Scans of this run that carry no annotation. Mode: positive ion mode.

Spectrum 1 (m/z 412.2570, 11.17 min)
|m/e|int|
|---:|---:|
|81.0741|999|
|315.8215|759|
|315.1396|701|
|328.1494|682|
|353.2372|653|
|284.0929|471|
|279.2057|394|
|285.2373|384|
|371.2422|355|
|328.2020|346|

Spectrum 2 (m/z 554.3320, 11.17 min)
|m/e|int|
|---:|---:|
|496.3448|999|
|513.2845|500|
|519.3655|469|
|424.7072|400|
|385.1939|389|
|518.3348|389|
|255.0931|340|
|193.1517|330|
|301.1096|300|
|545.2865|300|

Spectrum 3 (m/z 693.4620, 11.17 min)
|m/e|int|
|---:|---:|
|615.3262|999|
|648.1738|978|
|402.3839|856|
|653.3964|856|
|635.3275|836|
|340.1595|754|
|349.2690|754|
|575.0394|693|
|682.3785|673|
|489.3993|612|

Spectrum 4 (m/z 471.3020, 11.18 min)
|m/e|int|
|---:|---:|
|275.1124|999|
|431.2857|150|
|430.3058|144|
|276.1188|141|
|259.1122|101|
|217.0218|81|
|318.1096|81|
|399.3170|81|
|346.1580|78|
|217.1028|75|

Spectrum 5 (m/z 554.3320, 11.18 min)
|m/e|int|
|---:|---:|
|385.1849|999|
|513.3179|655|
|548.6299|533|
|496.8446|522|
|117.0542|400|
|131.0703|400|
|386.1844|389|
|514.2783|366|
|537.3213|333|
|365.2986|322|

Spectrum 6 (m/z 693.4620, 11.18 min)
|m/e|int|
|---:|---:|
|685.3414|999|
|650.4517|931|
|575.3588|840|
|589.0795|704|
|677.4870|681|
|381.2298|635|
|601.0434|635|
|623.4983|635|
|596.3691|613|
|140.0518|590|

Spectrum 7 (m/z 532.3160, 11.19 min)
|m/e|int|
|---:|---:|
|496.3227|999|
|496.8321|640|
|497.3369|311|
|491.3225|292|
|402.2435|241|
|318.2745|220|
|476.2672|215|
|267.1404|184|
|485.2793|169|
|149.0778|143|

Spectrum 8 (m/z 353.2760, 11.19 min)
|m/e|int|
|---:|---:|
|95.0854|999|
|97.1074|684|
|346.3093|640|
|111.1200|500|
|119.0858|489|
|254.8745|467|
|167.0694|434|
|313.2512|434|
|109.0995|423|
|254.1445|413|

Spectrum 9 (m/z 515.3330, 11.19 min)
|m/e|int|
|---:|---:|
|319.1367|999|
|260.1216|616|
|364.7408|606|
|295.1822|531|
|365.1992|489|
|390.1827|393|
|401.1628|372|
|331.1661|351|
|351.1268|340|
|292.3184|329|

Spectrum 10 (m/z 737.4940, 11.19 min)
|m/e|int|
|---:|---:|
|737.5003|999|
|353.2064|46|
|269.0927|45|
|651.2518|30|
|413.3105|29|
|583.3480|26|
|628.4091|26|
|335.2208|25|
|657.1570|24|
|352.2638|23|

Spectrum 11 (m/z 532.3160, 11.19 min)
|m/e|int|
|---:|---:|
|496.3247|999|
|491.3052|311|
|496.8360|266|
|385.3067|261|
|385.2908|203|
|281.1844|154|
|493.8308|154|
|497.3218|142|
|350.1765|120|
|167.1458|117|

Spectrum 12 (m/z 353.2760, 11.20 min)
|m/e|int|
|---:|---:|
|175.1476|999|
|147.1151|852|
|339.1343|631|
|109.1017|620|
|95.0894|484|
|95.0826|463|
|254.8788|463|
|207.9736|442|
|191.0172|400|
|81.0741|379|

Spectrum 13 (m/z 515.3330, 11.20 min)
|m/e|int|
|---:|---:|
|401.2335|999|
|319.1277|744|
|497.2585|744|
|433.2497|724|
|498.4016|685|
|343.2304|646|
|385.1845|627|
|336.0349|607|
|391.2254|607|
|439.1443|587|

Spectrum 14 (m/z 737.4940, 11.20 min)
|m/e|int|
|---:|---:|
|737.5024|999|
|203.0323|94|
|386.1832|78|
|710.8859|41|
|234.1541|35|
|508.2398|35|
|720.6497|30|
|401.1501|27|
|513.1547|27|
|635.2474|27|

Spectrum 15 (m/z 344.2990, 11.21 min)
|m/e|int|
|---:|---:|
|285.2640|999|
|220.2026|952|
|81.0708|765|
|133.0981|595|
|202.1700|595|
|91.0544|574|
|187.0788|553|
|274.2177|553|
|69.0712|510|
|131.0758|510|

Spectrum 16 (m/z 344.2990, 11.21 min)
|m/e|int|
|---:|---:|
|303.2334|999|
|108.9941|840|
|162.1331|817|
|203.1728|772|
|166.0207|704|
|137.0973|658|
|204.0885|658|
|148.1079|613|
|301.1967|591|
|294.2304|567|

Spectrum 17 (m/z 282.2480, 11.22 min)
|m/e|int|
|---:|---:|
|83.0852|999|
|97.1020|727|
|121.1018|653|
|83.0923|620|
|81.0680|608|
|109.0989|533|
|111.0818|430|
|97.0624|415|
|93.0691|396|
|67.0541|380|

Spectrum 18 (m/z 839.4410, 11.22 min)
|m/e|int|
|---:|---:|
|839.4434|999|
|759.3104|38|
|759.3267|20|
|820.3974|16|
|313.1721|13|
|675.4266|13|
|803.1194|13|
|345.1745|12|
|541.5665|12|
|799.3428|12|

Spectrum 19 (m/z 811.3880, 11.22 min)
|m/e|int|
|---:|---:|
|811.3892|999|
|494.3172|39|
|429.1813|35|
|360.7626|35|
|664.9821|32|
|723.3973|32|
|729.9337|30|
|385.1838|25|
|391.1123|25|
|770.8965|25|

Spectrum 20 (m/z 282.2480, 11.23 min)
|m/e|int|
|---:|---:|
|81.0702|999|
|93.0731|688|
|69.0692|653|
|83.0861|581|
|97.1018|578|
|95.0911|460|
|135.1191|377|
|107.0871|348|
|121.1005|335|
|95.0816|322|

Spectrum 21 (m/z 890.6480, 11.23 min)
|m/e|int|
|---:|---:|
|101.0632|999|
|890.6540|598|
|684.1523|278|
|217.1493|131|
|375.2289|97|
|291.2227|85|
|102.0611|78|
|873.6241|78|
|401.1543|72|
|586.3561|68|

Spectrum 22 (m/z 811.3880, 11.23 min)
|m/e|int|
|---:|---:|
|811.3948|999|
|569.0203|37|
|505.8713|34|
|355.3093|33|
|692.3117|32|
|224.2140|28|
|641.4305|24|
|267.2731|23|
|723.9969|21|
|732.4516|20|

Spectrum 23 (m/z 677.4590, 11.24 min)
|m/e|int|
|---:|---:|
|642.3134|999|
|625.4770|935|
|371.2525|850|
|636.0776|786|
|187.1400|744|
|366.0740|744|
|401.1512|638|
|558.3119|574|
|660.9415|574|
|459.2678|532|

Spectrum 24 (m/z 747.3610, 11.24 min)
|m/e|int|
|---:|---:|
|385.1752|999|
|385.1874|579|
|386.1825|457|
|603.3728|389|
|393.7219|340|
|607.4899|263|
|380.1609|243|
|557.6409|243|
|734.9017|243|
|430.2311|233|

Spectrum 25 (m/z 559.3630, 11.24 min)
|m/e|int|
|---:|---:|
|386.1949|999|
|515.4011|375|
|132.0450|273|
|165.0878|242|
|386.1795|234|
|516.4251|227|
|499.2803|211|
|163.0752|203|
|256.1727|203|
|459.2740|203|

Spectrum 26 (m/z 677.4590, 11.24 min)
|m/e|int|
|---:|---:|
|621.9747|999|
|505.3711|927|
|393.0167|840|
|522.0970|724|
|233.1806|608|
|481.5127|594|
|495.2471|464|
|454.7117|420|
|502.1554|376|
|660.9063|376|

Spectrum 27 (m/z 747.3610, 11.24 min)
|m/e|int|
|---:|---:|
|747.3712|999|
|701.1376|254|
|385.1827|179|
|386.1851|66|
|307.1597|62|
|475.2224|50|
|428.7415|48|
|407.0211|47|
|686.1491|44|
|712.9796|44|

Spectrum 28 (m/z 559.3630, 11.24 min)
|m/e|int|
|---:|---:|
|559.3669|999|
|474.1737|186|
|402.2255|130|
|177.1121|124|
|361.2776|118|
|128.8971|106|
|462.3367|103|
|204.8645|97|
|543.2302|91|
|397.1595|88|

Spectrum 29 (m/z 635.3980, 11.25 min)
|m/e|int|
|---:|---:|
|131.0754|999|
|279.0949|795|
|157.1214|734|
|467.3167|551|
|501.1749|530|
|600.4092|510|
|204.1433|489|
|320.2686|489|
|324.1395|489|
|518.8327|489|

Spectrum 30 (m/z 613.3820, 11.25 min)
|m/e|int|
|---:|---:|
|402.2592|999|
|177.1108|679|
|607.6461|602|
|233.1846|504|
|573.3659|349|
|388.1526|320|
|549.3508|320|
|221.1458|312|
|543.3510|301|
|496.8373|291|

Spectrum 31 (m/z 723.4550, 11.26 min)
|m/e|int|
|---:|---:|
|447.2932|999|
|380.0985|976|
|636.5746|953|
|630.2450|930|
|568.2735|883|
|401.1543|860|
|485.2920|837|
|665.4251|720|
|488.7201|697|
|713.7823|674|

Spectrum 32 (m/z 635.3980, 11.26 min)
|m/e|int|
|---:|---:|
|635.4056|999|
|241.1889|94|
|386.1899|77|
|487.3799|65|
|595.3871|55|
|608.3868|44|
|343.1615|30|
|537.3965|30|
|385.1901|26|
|623.3895|26|

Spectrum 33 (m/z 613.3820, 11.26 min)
|m/e|int|
|---:|---:|
|385.1795|999|
|489.3071|574|
|125.1345|491|
|385.1888|456|
|499.4135|418|
|410.9450|386|
|577.4033|366|
|460.3054|355|
|141.0940|345|
|117.0893|324|

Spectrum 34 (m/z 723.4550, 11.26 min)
|m/e|int|
|---:|---:|
|341.2576|999|
|679.5023|999|
|453.3116|968|
|514.9258|936|
|566.7053|874|
|139.0625|843|
|99.1173|780|
|471.9702|780|
|622.2559|780|
|669.4730|749|

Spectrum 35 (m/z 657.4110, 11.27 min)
|m/e|int|
|---:|---:|
|636.4327|999|
|489.3082|894|
|552.2883|841|
|197.0954|631|
|608.8275|631|
|536.0441|526|
|259.2109|508|
|405.2642|508|
|114.9993|491|
|291.1700|491|

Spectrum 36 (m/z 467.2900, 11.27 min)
|m/e|int|
|---:|---:|
|385.1784|999|
|386.1828|140|
|386.1709|100|
|225.1689|53|
|270.2461|46|
|288.1684|42|

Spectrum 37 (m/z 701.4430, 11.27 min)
|m/e|int|
|---:|---:|
|599.5916|999|
|500.7356|796|
|133.0909|777|
|398.1735|777|
|660.2522|703|
|205.0769|610|
|507.0597|574|
|231.1362|481|
|579.7698|481|
|134.0995|462|

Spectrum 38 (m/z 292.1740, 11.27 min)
|m/e|int|
|---:|---:|
|235.1360|999|
|235.1474|737|
|249.1528|702|
|263.1633|559|
|263.0806|476|
|221.1194|428|
|222.1380|428|
|277.1581|416|
|111.0667|369|
|220.1136|357|

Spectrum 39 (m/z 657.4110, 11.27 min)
|m/e|int|
|---:|---:|
|133.0835|999|
|177.1142|932|
|109.0707|775|
|261.0103|633|
|635.7083|549|
|267.2419|533|
|333.1467|516|
|147.0970|500|
|439.7743|500|
|310.2287|483|

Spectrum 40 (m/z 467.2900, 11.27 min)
|m/e|int|
|---:|---:|
|385.1774|999|
|386.1847|336|
|386.1964|133|
|222.9074|43|
|427.2240|43|
|381.3238|42|

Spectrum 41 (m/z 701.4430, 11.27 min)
|m/e|int|
|---:|---:|
|543.3606|999|
|599.1836|750|
|501.0887|476|
|89.0573|464|
|385.2968|428|
|630.3964|416|
|526.7322|404|
|643.3766|369|
|351.1328|345|
|505.3391|345|

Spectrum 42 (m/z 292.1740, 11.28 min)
|m/e|int|
|---:|---:|
|247.1050|999|
|175.0187|937|
|234.1325|876|
|277.0944|814|
|278.0961|722|
|263.0768|605|
|235.1421|476|
|211.1433|461|
|263.1584|461|
|221.1350|446|

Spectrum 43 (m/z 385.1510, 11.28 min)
|m/e|int|
|---:|---:|
|344.2206|999|
|325.3367|720|
|316.1960|674|
|217.0980|628|
|247.2563|628|
|191.0988|604|
|209.0728|604|
|147.1152|558|
|273.0795|558|
|153.0492|511|

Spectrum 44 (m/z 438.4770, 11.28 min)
|m/e|int|
|---:|---:|
|131.0910|999|
|161.1351|991|
|392.1978|812|
|403.3386|812|
|89.0616|677|
|95.0867|643|
|385.2814|609|
|352.2276|525|
|420.2564|525|
|175.1129|440|

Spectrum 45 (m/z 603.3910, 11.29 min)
|m/e|int|
|---:|---:|
|434.3690|999|
|362.1479|565|
|143.1103|500|
|563.4041|500|
|504.2989|473|
|382.3162|460|
|251.0445|434|
|442.2184|408|
|480.8646|408|
|282.1348|394|

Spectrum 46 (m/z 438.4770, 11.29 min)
|m/e|int|
|---:|---:|
|157.1126|999|
|91.0565|696|
|89.0627|636|
|402.3331|549|
|187.1519|509|
|398.2904|431|
|83.0895|401|
|67.0586|362|
|397.1992|345|
|262.2263|323|

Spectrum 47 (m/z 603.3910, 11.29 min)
|m/e|int|
|---:|---:|
|603.3981|999|
|422.1193|133|
|562.3814|85|
|585.2299|65|
|365.1048|59|
|505.3342|59|
|557.3801|59|
|563.2521|59|
|374.9934|56|
|557.4457|50|

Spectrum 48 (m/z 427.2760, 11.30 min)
|m/e|int|
|---:|---:|
|301.1397|999|
|301.1535|506|
|189.0170|250|
|127.1125|216|
|385.1908|175|
|386.1863|158|
|341.1974|130|
|241.1283|109|
|302.1512|104|
|408.2345|104|

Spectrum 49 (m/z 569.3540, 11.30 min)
|m/e|int|
|---:|---:|
|388.0655|999|
|549.1076|893|
|371.2486|744|
|470.2003|670|
|244.0668|542|
|385.2036|521|
|427.2984|478|
|399.3110|457|
|371.2297|447|
|221.1399|425|

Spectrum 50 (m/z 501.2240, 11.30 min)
|m/e|int|
|---:|---:|
|379.1576|999|
|385.1743|440|
|498.0497|285|
|203.1541|280|
|379.1757|221|
|416.2762|215|
|343.1140|200|
|499.2065|185|
|105.0729|175|
|371.2094|170|

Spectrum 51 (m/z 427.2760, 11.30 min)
|m/e|int|
|---:|---:|
|301.1379|999|
|301.1506|463|
|189.0171|318|
|171.0087|247|
|387.1709|159|
|302.1407|111|
|386.1812|104|
|409.3477|83|
|91.0563|81|
|315.1261|81|

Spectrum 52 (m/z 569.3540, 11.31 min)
|m/e|int|
|---:|---:|
|89.0609|999|
|415.2849|504|
|133.0884|391|
|529.3539|382|
|401.2273|313|
|287.0515|304|
|207.0741|295|
|464.2472|243|
|486.8214|243|
|471.3013|235|

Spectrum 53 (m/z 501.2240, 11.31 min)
|m/e|int|
|---:|---:|
|379.1682|999|
|357.0647|258|
|295.1732|253|
|483.2960|159|
|135.0843|155|
|246.9972|155|
|156.9947|141|
|331.3022|136|
|351.3094|136|
|177.1145|131|

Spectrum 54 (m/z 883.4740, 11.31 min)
|m/e|int|
|---:|---:|
|883.4721|999|
|427.2297|20|
|565.4158|19|
|754.1152|19|
|537.4400|15|
|831.1803|15|
|318.2403|15|
|778.0022|14|
|868.3541|14|
|771.3096|13|

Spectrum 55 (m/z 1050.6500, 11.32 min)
|m/e|int|
|---:|---:|
|1050.6520|999|
|709.5432|113|
|907.0591|79|
|838.3244|70|
|970.3541|61|
|568.5589|57|
|679.9975|51|
|259.2057|43|
|957.9123|43|
|563.1755|40|

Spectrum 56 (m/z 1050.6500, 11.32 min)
|m/e|int|
|---:|---:|
|931.5956|999|
|1032.6022|643|
|915.6237|548|
|639.3054|465|
|939.5756|411|
|1047.0465|411|
|940.6378|383|
|1035.7345|383|
|455.0931|370|
|914.2650|356|

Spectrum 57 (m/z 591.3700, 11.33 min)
|m/e|int|
|---:|---:|
|588.6311|999|
|512.7402|559|
|274.9686|449|
|426.1361|403|
|356.8913|385|

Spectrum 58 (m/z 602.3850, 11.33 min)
|m/e|int|
|---:|---:|
|505.3517|999|
|602.3868|298|
|431.7246|246|
|415.2235|146|
|227.1293|143|
|249.1150|135|
|359.1520|95|
|211.1013|92|
|383.3391|92|
|449.3256|84|

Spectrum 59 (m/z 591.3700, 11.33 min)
|m/e|int|
|---:|---:|
|172.8505|999|
|111.1217|535|

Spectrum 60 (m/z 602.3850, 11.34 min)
|m/e|int|
|---:|---:|
|505.3545|999|
|431.2240|231|
|117.0986|191|
|225.0803|160|
|325.2803|147|
|587.6727|106|
|415.2329|103|
|569.3728|96|
|575.4219|96|
|139.0776|79|

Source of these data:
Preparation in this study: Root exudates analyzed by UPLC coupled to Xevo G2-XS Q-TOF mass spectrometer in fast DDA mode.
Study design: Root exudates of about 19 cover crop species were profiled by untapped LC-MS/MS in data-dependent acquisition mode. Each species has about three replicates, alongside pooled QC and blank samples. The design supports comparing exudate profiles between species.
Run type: pooled QC
Title: CoverCrop RootExudates LCMS/MS DDA
